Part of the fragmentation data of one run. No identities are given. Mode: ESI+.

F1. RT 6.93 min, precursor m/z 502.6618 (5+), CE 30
strong (>30%): 585.2506 226.1181 213.0866 240.1341 215.1389 377.2022 201.0867 173.0917 586.2511
medium (5-30%): 344.1260 244.1286 740.9152 209.0919 569.3223 612.8545 249.1089 741.4235 505.2981 568.9902 197.1290 257.1978 481.3066

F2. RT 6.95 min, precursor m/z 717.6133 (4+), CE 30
strong (>30%): 226.1183 213.0867 244.1289 585.2496 544.2040 344.1270 240.1337 258.1078
medium (5-30%): 976.5462 916.3690 415.1638 241.0811 787.3286 863.4507 735.3488 230.1127 259.0920 209.0913 227.0652 782.9282 833.0939 832.4240

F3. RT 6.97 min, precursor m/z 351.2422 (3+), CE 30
strong (>30%): 102.0915 193.1384 202.1073 123.1165
medium (5-30%): 74.0970 86.0968 302.1968 334.7277 84.0816 81.0706 129.1022 335.2314 193.6400 284.1863 234.1776 92.6769 120.0811
weak (<5%): 92.6709 345.2386 585.3724 324.2181 385.2679

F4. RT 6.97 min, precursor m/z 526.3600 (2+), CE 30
strong (>30%): 102.0915
medium (5-30%): 123.1168 868.5509 202.1069 375.7654 385.2691 84.0811 284.1852 585.3737 526.3607
weak (<5%): 869.5532 334.7280 128.1074 376.2693 485.2863 567.3644 103.0953 302.1970

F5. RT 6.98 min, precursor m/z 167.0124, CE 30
strong (>30%): 120.0808 84.9601 149.0231
medium (5-30%): 102.9705 121.0842 120.9808 143.9965 142.9669
weak (<5%): 125.9642 144.9659 131.0492 121.0649 124.0505 125.0709 150.0267 127.0390 126.0548

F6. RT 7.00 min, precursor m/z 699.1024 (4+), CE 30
strong (>30%): 316.1134 227.0656 387.1502
medium (5-30%): 259.0916 245.0767 1155.0864 288.1190 215.1014 258.1083 217.0812 1046.5533 838.9614 895.4937 1047.5518 286.1035 199.0710 1003.0421 1155.5913 317.1170 241.0809 502.1781 959.5223

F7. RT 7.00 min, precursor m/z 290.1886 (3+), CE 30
strong (>30%): 143.0938 123.1168 102.0915 302.1953
medium (5-30%): 202.1071 193.1383 81.0704 143.5957 245.1495 223.4867 114.5649 227.1382 234.1767 84.0811 345.2373 303.1989 92.6720 284.1855 243.1456 124.1200 164.6094
weak (<5%): 156.1018

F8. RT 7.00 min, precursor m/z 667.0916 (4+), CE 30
strong (>30%): 316.1133 227.0656 387.1502
medium (5-30%): 245.0764 187.0709 288.1187 258.1081 286.1029 189.0863 1090.5614 247.1274 217.0816 215.1017 909.0002 982.0285 1017.0524 199.0709 939.0153 317.1165 773.9339 774.4359 700.4079

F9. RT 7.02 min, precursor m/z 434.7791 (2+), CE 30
strong (>30%): 102.0915 334.7267 123.1167 202.1071 485.2849
medium (5-30%): 335.2287 234.1776 284.1838 81.0703 62.0606 84.0811 685.3909 486.2918 269.0803 184.1328
weak (<5%): 70.0658 103.0949 193.1374 434.7766

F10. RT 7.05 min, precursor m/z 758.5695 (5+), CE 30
strong (>30%): 316.1133 387.1496
medium (5-30%): 288.1187 301.1499 317.1161 700.3317 814.3760 1002.4968 286.1028 815.3649 683.3115 388.1528 797.3476 943.4185 1058.1876 1058.5255 502.1774 1017.0377 298.1030 1016.5582 1014.4547 1002.1681

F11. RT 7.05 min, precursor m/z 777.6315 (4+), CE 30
strong (>30%): 316.1134 227.0658 387.1499
medium (5-30%): 288.1185 245.0761 244.0923 317.1166 258.1085 286.1029 217.0813 215.1023 298.1030 1246.1172 388.1524 228.0691 502.1776 369.1392 1246.6229 1303.6315 1124.0885
weak (<5%): 1181.6194 1138.0789

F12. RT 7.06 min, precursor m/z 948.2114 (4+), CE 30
strong (>30%): 316.1133 387.1500
medium (5-30%): 288.1189 317.1166 1272.5430 301.1501 1014.4530 700.3361 1371.6085 1273.5424 388.1544 1372.6096 943.4167 1143.4933 1015.4551 286.1031 1336.6821 1328.1633 1017.0435 814.3741 1470.6761 1144.4921

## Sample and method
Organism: Mus musculus
Instrument: Thermo Q Exactive Orbitrap
Study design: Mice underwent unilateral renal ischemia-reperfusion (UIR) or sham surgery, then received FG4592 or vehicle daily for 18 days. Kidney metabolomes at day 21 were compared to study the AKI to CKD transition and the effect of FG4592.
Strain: C57BL/6
Time: day 21 after surgery
Treatment: unilateral ischemia-reperfusion (UIR)
Method: positive mode
Material: kidney
Dataset: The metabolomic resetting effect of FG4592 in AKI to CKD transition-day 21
